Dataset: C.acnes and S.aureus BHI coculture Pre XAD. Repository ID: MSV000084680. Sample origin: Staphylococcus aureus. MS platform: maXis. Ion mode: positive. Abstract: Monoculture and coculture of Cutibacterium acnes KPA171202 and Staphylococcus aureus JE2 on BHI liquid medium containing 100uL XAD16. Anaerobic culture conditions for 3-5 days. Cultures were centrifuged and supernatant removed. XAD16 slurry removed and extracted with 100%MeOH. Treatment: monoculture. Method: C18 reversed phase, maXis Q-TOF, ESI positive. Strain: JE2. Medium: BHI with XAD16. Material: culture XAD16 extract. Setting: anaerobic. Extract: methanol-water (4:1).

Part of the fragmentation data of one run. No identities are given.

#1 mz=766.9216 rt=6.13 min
n mz height
1 508.276 999
2 344.181 923
3 409.208 779
4 583.323 709
5 607.343 421
6 381.213 307
7 227.102 292
8 509.277 276
9 584.325 229
10 480.280 226
11 410.212 155
12 310.140 150
13 345.184 150
14 455.266 140

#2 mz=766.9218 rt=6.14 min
n mz height
1 508.275 999
2 344.181 975
3 409.207 777
4 583.322 675
5 607.344 354
6 381.213 299
7 227.102 284
8 509.278 270
9 584.325 233
10 480.279 192
11 345.183 179
12 310.140 173
13 410.211 168
14 169.134 156

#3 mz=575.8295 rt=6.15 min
n mz height
1 344.179 999
2 197.166 763
3 227.103 683
4 342.181 492
5 199.107 488
6 229.153 476
7 326.209 379
8 455.266 368
9 225.160 342
10 215.139 286
11 222.121 258
12 211.143 240
13 245.129 229
14 195.113 225

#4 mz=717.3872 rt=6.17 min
n mz height
1 245.113 999
2 508.276 492
3 409.208 457
4 583.324 426
5 381.213 194
6 509.279 168
7 607.344 144
8 455.264 143
9 246.116 134
10 584.325 130
11 480.280 129
12 310.140 114
13 410.213 103
14 169.134 100

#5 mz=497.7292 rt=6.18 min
n mz height
1 116.071 999
2 233.129 628
3 136.075 462
4 359.120 440
5 244.092 426
6 248.086 334
7 229.155 316
8 261.125 204
9 133.085 203
10 391.160 196
11 313.116 184
12 279.135 176
13 230.077 175
14 478.196 167

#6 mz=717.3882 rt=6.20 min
n mz height
1 245.113 999
2 409.208 488
3 583.323 443
4 508.275 442
5 381.212 187
6 584.324 163
7 607.344 152
8 509.279 131
9 246.116 130
10 310.139 113
11 480.282 110
12 455.266 110
13 169.133 104
14 410.212 96

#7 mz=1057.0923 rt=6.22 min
n mz height
1 245.112 999
2 827.426 363
3 583.323 357
4 828.428 197
5 373.173 142
6 584.322 131
7 246.115 98
8 638.345 61
9 891.497 58
10 274.092 53
11 342.178 51
12 244.128 49
13 829.433 48
14 1033.603 48

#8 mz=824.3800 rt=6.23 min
n mz height
1 229.154 999
2 491.179 480
3 440.251 457
4 562.214 295
5 534.218 245
6 230.157 196
7 212.103 167
8 473.167 147
9 441.257 140
10 647.302 132
11 376.149 131
12 288.118 109
13 492.178 108
14 563.217 85

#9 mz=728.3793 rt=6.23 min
n mz height
1 245.113 999
2 229.154 935
3 508.277 829
4 409.207 629
5 169.132 368
6 381.211 342
7 310.139 338
8 244.131 315
9 440.251 284
10 583.320 230
11 133.087 215
12 455.268 209
13 607.346 199
14 534.217 196

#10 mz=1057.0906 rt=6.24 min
n mz height
1 245.114 999
2 583.322 411
3 827.430 355
4 373.175 178
5 828.435 149
6 246.118 131
7 455.265 101
8 584.318 97
9 342.181 87
10 555.326 76
11 1032.616 67
12 230.113 66
13 229.155 56
14 638.349 56

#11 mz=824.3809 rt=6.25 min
n mz height
1 229.154 999
2 440.249 589
3 491.177 571
4 562.212 373
5 534.218 302
6 473.168 250
7 492.179 224
8 212.102 215
9 647.302 177
10 376.153 164
11 217.082 142
12 441.254 138
13 230.157 120
14 288.119 116

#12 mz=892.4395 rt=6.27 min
n mz height
1 222.124 999
2 643.329 702
3 250.117 582
4 397.207 387
5 496.272 316
6 284.125 304
7 644.335 228
8 223.127 200
9 229.155 192
10 245.111 169
11 369.215 137
12 230.112 133
13 468.282 118
14 645.332 115

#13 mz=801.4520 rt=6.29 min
n mz height
1 360.192 999
2 361.194 239
3 263.138 166
4 799.480 142
5 412.182 77
6 409.246 69
7 344.186 64
8 245.112 63
9 638.354 57
10 229.155 56
11 244.129 51
12 362.194 46
13 583.328 39
14 264.140 39

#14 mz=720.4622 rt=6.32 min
n mz height
1 244.128 999
2 229.154 538
3 440.247 346
4 281.220 335
5 133.087 320
6 344.181 314
7 583.320 286
8 177.112 247
9 477.338 217
10 227.102 205
11 245.114 157
12 169.133 127
13 441.255 110
14 253.228 108

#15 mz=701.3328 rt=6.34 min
n mz height
1 229.154 999
2 177.111 298
3 474.279 291
4 316.113 261
5 440.252 261
6 245.075 240
7 230.157 229
8 212.101 225
9 534.214 225
10 473.269 191
11 133.085 187
12 288.114 120
13 230.111 108
14 245.127 105

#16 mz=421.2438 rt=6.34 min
n mz height
1 207.113 999
2 151.122 538
3 179.117 275
4 215.139 247
5 208.115 80
6 216.140 48
7 152.128 30
8 120.080 25
9 180.120 21
10 419.240 20

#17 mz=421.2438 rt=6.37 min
n mz height
1 207.112 999
2 151.123 551
3 215.138 287
4 179.117 186
5 208.116 111
6 152.126 52
7 180.118 37
8 124.116 27
9 305.146 24
10 130.067 22

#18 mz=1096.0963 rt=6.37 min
n mz height
1 344.182 999
2 345.184 277
3 948.485 206
4 245.115 204
5 227.106 198
6 926.517 191
7 472.234 190
8 927.519 182
9 583.313 178
10 990.541 173
11 215.137 164
12 638.347 135
13 1032.604 129
14 949.471 107

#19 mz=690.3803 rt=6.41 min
n mz height
1 245.113 999
2 229.155 564
3 583.322 260
4 227.065 230
5 406.193 175
6 133.087 175
7 455.266 167
8 440.250 141
9 246.115 140
10 638.351 125
11 298.102 123
12 342.183 114
13 217.132 111
14 427.266 103

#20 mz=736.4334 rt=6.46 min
n mz height
1 406.195 999
2 407.197 217
3 133.087 147
4 307.124 142
5 177.114 75
6 244.131 52
7 229.155 37
8 230.116 34
9 408.201 32
10 191.130 31
11 245.113 29
12 147.104 27
13 183.149 27
14 129.093 26

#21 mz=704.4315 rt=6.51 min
n mz height
1 133.087 999
2 229.154 815
3 177.111 629
4 375.138 447
5 428.208 445
6 331.163 322
7 245.115 311
8 230.110 253
9 195.112 248
10 341.178 248
11 704.422 242
12 244.129 194
13 221.136 189
14 213.120 188

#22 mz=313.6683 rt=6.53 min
n mz height
1 273.135 999
2 206.055 412
3 178.063 172
4 274.138 171
5 301.128 153
6 116.069 95
7 231.121 49
8 117.072 45
9 207.059 45
10 156.100 45
11 179.064 37
12 217.066 31
13 295.112 31
14 130.064 30

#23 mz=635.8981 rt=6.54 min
n mz height
1 133.085 999
2 177.111 565
3 244.128 256
4 191.127 164
5 102.068 160
6 147.100 145
7 229.154 145
8 195.111 122
9 129.093 110
10 175.095 108
11 221.137 108
12 199.092 108
13 101.061 105
14 127.077 94

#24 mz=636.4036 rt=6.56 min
n mz height
1 133.085 999
2 177.111 569
3 147.101 245
4 221.136 182
5 244.126 127
6 129.091 123
7 191.127 119
8 229.154 109
9 131.090 109
10 205.146 109
11 173.120 106
12 175.098 90
13 283.177 90
14 146.094 89

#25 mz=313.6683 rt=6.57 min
n mz height
1 273.135 999
2 206.055 364
3 301.130 215
4 274.137 206
5 116.070 118
6 178.061 115
7 188.044 63
8 302.136 60
9 275.144 52
10 205.073 47
11 231.090 33
12 136.085 31
13 153.102 30
14 156.097 27

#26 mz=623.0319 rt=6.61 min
n mz height
1 623.031 999
2 540.006 992
3 477.988 366
4 558.017 339
5 475.994 212
6 455.986 204
7 393.970 191
8 273.135 155
9 413.977 139
10 331.954 117
11 541.011 108
12 415.973 108
13 133.086 99
14 211.144 79

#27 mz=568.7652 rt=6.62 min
n mz height
1 186.124 999
2 284.124 667
3 397.210 488
4 133.086 433
5 201.123 328
6 312.154 314
7 177.113 267
8 214.118 255
9 496.278 196
10 155.081 177
11 330.166 159
12 369.215 156
13 285.127 149
14 169.096 141

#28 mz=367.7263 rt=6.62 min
n mz height
1 154.122 999
2 182.118 538
3 295.201 410
4 244.129 344
5 267.204 225
6 155.125 189
7 227.101 171
8 147.079 122
9 169.134 99
10 130.049 89
11 168.138 76
12 296.202 72
13 245.133 62
14 268.212 59

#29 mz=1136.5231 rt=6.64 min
n mz height
1 923.414 999
2 1136.518 891
3 825.437 776
4 924.421 483
5 397.207 409
6 1038.546 407
7 496.278 322
8 709.388 265
9 610.325 261
10 826.444 219
11 284.127 199
12 1039.549 158
13 710.401 150
14 369.209 142

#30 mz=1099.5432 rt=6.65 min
n mz height
1 594.324 999
2 365.217 636
3 337.223 356
4 595.329 301
5 230.114 174
6 366.222 134
7 359.162 108
8 506.225 89
9 338.233 67
10 596.331 63
11 252.135 53
12 440.249 53
13 870.439 50
14 360.158 49

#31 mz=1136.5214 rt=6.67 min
n mz height
1 1136.520 999
2 923.411 930
3 825.433 544
4 924.410 447
5 397.208 387
6 709.385 325
7 284.123 324
8 496.276 306
9 826.437 276
10 1038.541 253
11 610.320 232
12 925.421 160
13 710.390 132
14 625.319 128

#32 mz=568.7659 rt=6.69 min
n mz height
1 186.123 999
2 284.124 643
3 397.207 397
4 201.123 339
5 312.155 294
6 214.119 197
7 369.212 183
8 133.086 169
9 496.276 158
10 169.097 139
11 266.150 116
12 177.112 114
13 330.166 106
14 187.126 101

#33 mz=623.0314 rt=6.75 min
n mz height
1 623.032 999
2 540.007 915
3 477.989 358
4 558.016 310
5 475.994 203
6 455.986 194
7 133.086 180
8 393.969 179
9 413.975 133
10 415.972 126
11 541.010 109
12 177.112 96
13 331.953 69
14 289.941 69

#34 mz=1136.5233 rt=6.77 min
n mz height
1 923.411 999
2 1136.521 991
3 825.436 630
4 397.206 511
5 924.414 447
6 826.442 269
7 709.388 261
8 496.276 260
9 284.125 255
10 610.317 252
11 1038.542 251
12 625.320 186
13 1039.552 138
14 640.294 128

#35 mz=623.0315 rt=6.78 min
n mz height
1 540.006 999
2 623.032 983
3 477.989 429
4 558.017 358
5 133.086 239
6 393.971 186
7 475.992 175
8 455.987 169
9 413.976 152
10 177.113 133
11 541.007 128
12 415.973 126
13 331.953 117
14 351.960 90

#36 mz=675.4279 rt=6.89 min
n mz height
1 673.352 999
2 133.086 205
3 177.112 159
4 545.296 49
5 191.128 48
6 146.095 43
7 131.088 41
8 102.068 38
9 221.137 37
10 147.102 34
11 173.099 31
12 124.081 30
13 158.093 29
14 195.114 28

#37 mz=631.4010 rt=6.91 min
n mz height
1 133.086 999
2 177.112 644
3 147.101 223
4 102.068 195
5 131.089 187
6 191.127 163
7 153.101 157
8 146.093 150
9 124.081 147
10 129.090 131
11 173.113 125
12 221.137 124
13 173.102 123
14 235.154 115

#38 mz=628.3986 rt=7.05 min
n mz height
1 133.086 999
2 177.111 699
3 191.128 286
4 147.101 235
5 146.094 184
6 180.107 184
7 131.089 167
8 153.102 152
9 152.056 149
10 199.095 145
11 158.091 142
12 151.085 135
13 235.153 130
14 202.118 129

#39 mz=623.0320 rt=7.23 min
n mz height
1 540.005 999
2 623.030 986
3 477.990 378
4 558.015 326
5 475.992 240
6 393.971 219
7 455.986 177
8 413.975 152
9 133.086 141
10 541.006 140
11 415.971 117
12 331.954 106
13 177.111 84
14 351.962 83

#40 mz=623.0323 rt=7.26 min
n mz height
1 540.006 999
2 623.031 999
3 477.990 355
4 558.016 328
5 475.994 263
6 393.971 210
7 455.987 192
8 133.087 166
9 415.973 152
10 413.976 145
11 331.955 121
12 541.008 121
13 351.961 72
14 177.111 72

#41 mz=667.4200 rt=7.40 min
n mz height
1 133.086 999
2 177.112 753
3 147.101 350
4 191.129 308
5 129.090 237
6 153.100 199
7 235.153 173
8 180.105 163
9 131.087 157
10 173.115 152
11 187.114 145
12 124.081 135
13 202.116 127
14 199.095 110

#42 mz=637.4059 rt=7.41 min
n mz height
1 133.085 999
2 177.112 694
3 147.100 361
4 191.127 329
5 129.090 225
6 178.112 208
7 182.123 206
8 173.117 201
9 235.154 195
10 205.144 195
11 221.136 175
12 131.088 162
13 197.129 142
14 165.099 133

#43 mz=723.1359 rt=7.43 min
n mz height
1 133.086 999
2 177.113 806
3 147.101 569
4 191.127 475
5 129.090 198
6 173.120 191
7 235.155 177
8 131.090 164
9 221.140 157
10 421.235 146
11 138.097 137
12 205.144 136
13 103.075 132
14 180.104 131

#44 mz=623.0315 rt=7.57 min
n mz height
1 623.031 999
2 540.006 965
3 477.989 350
4 558.016 337
5 475.992 222
6 455.987 211
7 393.971 188
8 413.975 154
9 415.972 115
10 331.953 113
11 351.960 111
12 541.010 102
13 353.956 71
14 289.942 55

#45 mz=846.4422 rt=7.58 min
n mz height
1 437.193 999
2 119.086 608
3 415.211 499
4 135.080 300
5 281.137 221
6 416.213 161
7 120.088 67
8 147.064 62
9 282.144 40
10 438.193 30
11 177.112 28
12 129.054 26
13 417.217 23
14 136.084 20

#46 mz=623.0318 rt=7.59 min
n mz height
1 540.005 999
2 623.031 920
3 477.990 419
4 558.016 327
5 475.992 198
6 393.971 188
7 455.987 172
8 413.974 115
9 415.973 111
10 541.008 105
11 331.955 83
12 351.959 76
13 457.985 68
14 289.943 67

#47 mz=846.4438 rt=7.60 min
n mz height
1 437.193 999
2 119.085 571
3 415.211 381
4 135.080 261
5 281.137 108
6 416.213 86
7 129.056 54
8 147.064 43
9 133.082 41
10 438.193 39
11 120.088 33
12 282.142 32
13 177.111 29
14 295.116 28

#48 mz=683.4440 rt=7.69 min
n mz height
1 133.086 999
2 177.112 727
3 229.153 406
4 191.131 361
5 147.100 322
6 230.113 230
7 220.153 226
8 173.120 197
9 264.182 193
10 680.462 192
11 622.027 190
12 235.150 190
13 102.063 172
14 134.090 159

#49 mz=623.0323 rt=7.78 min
n mz height
1 540.006 999
2 623.032 973
3 477.991 431
4 558.018 335
5 475.992 229
6 455.987 223
7 393.971 211
8 413.977 185
9 415.973 137
10 331.954 122
11 541.009 116
12 351.960 98
13 289.943 76
14 457.984 61

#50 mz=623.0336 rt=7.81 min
n mz height
1 540.007 999
2 623.032 969
3 477.991 366
4 558.018 310
5 475.995 247
6 455.988 190
7 393.971 188
8 415.973 134
9 413.980 129
10 331.955 115
11 541.008 100
12 351.959 81
13 559.023 66
14 289.946 63

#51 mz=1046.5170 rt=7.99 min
n mz height
1 1046.515 999
2 917.476 49
3 229.151 39
4 583.319 31
5 245.108 29
6 530.260 27
7 652.340 25
8 560.218 24
9 584.312 24
10 263.141 23
11 632.312 22
12 295.168 20
13 849.412 20
14 799.337 20

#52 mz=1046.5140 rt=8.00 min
n mz height
1 1046.520 999
2 245.114 101
3 229.155 41
4 653.381 39
5 244.125 32
6 545.257 30
7 850.413 29
8 652.371 25
9 344.182 24
10 597.253 24
11 147.071 24
12 387.188 23
13 215.077 22
14 530.256 22

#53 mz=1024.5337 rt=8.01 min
n mz height
1 539.287 999
2 295.166 736
3 392.220 682
4 245.113 562
5 652.372 519
6 511.295 426
7 583.317 323
8 653.375 283
9 540.285 253
10 393.222 237
11 373.170 219
12 512.289 184
13 780.427 176
14 209.092 174

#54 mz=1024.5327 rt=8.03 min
n mz height
1 539.285 999
2 295.166 838
3 245.112 739
4 652.368 693
5 583.325 564
6 392.217 468
7 511.297 295
8 540.293 253
9 355.161 231
10 653.372 222
11 314.183 191
12 780.432 177
13 296.170 174
14 373.172 160

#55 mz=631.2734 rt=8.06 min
n mz height
1 229.096 999
2 184.077 298
3 241.087 237
4 183.090 189
5 230.099 184
6 229.152 139
7 259.112 121
8 201.125 103
9 396.257 93
10 356.165 91
11 283.140 87
12 258.110 86
13 147.080 83
14 337.106 83

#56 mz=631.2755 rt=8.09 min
n mz height
1 229.098 999
2 258.108 243
3 184.075 182
4 241.086 97
5 183.090 91
6 185.077 90
7 230.102 82
8 276.116 69
9 571.256 62
10 130.051 59
11 223.068 57
12 283.138 56
13 308.216 53
14 328.167 49

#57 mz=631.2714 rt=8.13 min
n mz height
1 229.097 999
2 230.098 179
3 184.074 176
4 258.107 157
5 183.093 105
6 241.084 101
7 255.152 83
8 328.169 75
9 283.141 57
10 220.153 57
11 147.075 54
12 356.156 47
13 308.204 39
14 176.131 38

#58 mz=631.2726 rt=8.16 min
n mz height
1 229.097 999
2 258.108 204
3 230.101 151
4 184.074 149
5 183.093 84
6 241.085 72
7 283.141 59
8 276.120 59
9 159.089 48
10 188.067 46
11 130.067 43
12 328.170 42
13 240.102 39
14 183.153 37

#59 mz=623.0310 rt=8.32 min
n mz height
1 540.005 999
2 623.031 943
3 477.989 431
4 558.016 333
5 475.993 234
6 393.971 221
7 455.988 215
8 413.975 161
9 331.954 149
10 415.973 143
11 541.009 117
12 351.960 104
13 457.980 75
14 289.942 62

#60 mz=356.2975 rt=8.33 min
n mz height
1 310.098 999
2 282.102 410
3 133.068 223
4 328.113 200
5 155.058 166
6 311.102 162
7 151.080 122
8 283.100 117
9 149.063 105
10 119.047 96
11 244.090 78
12 137.062 78
13 180.109 75
14 154.071 74
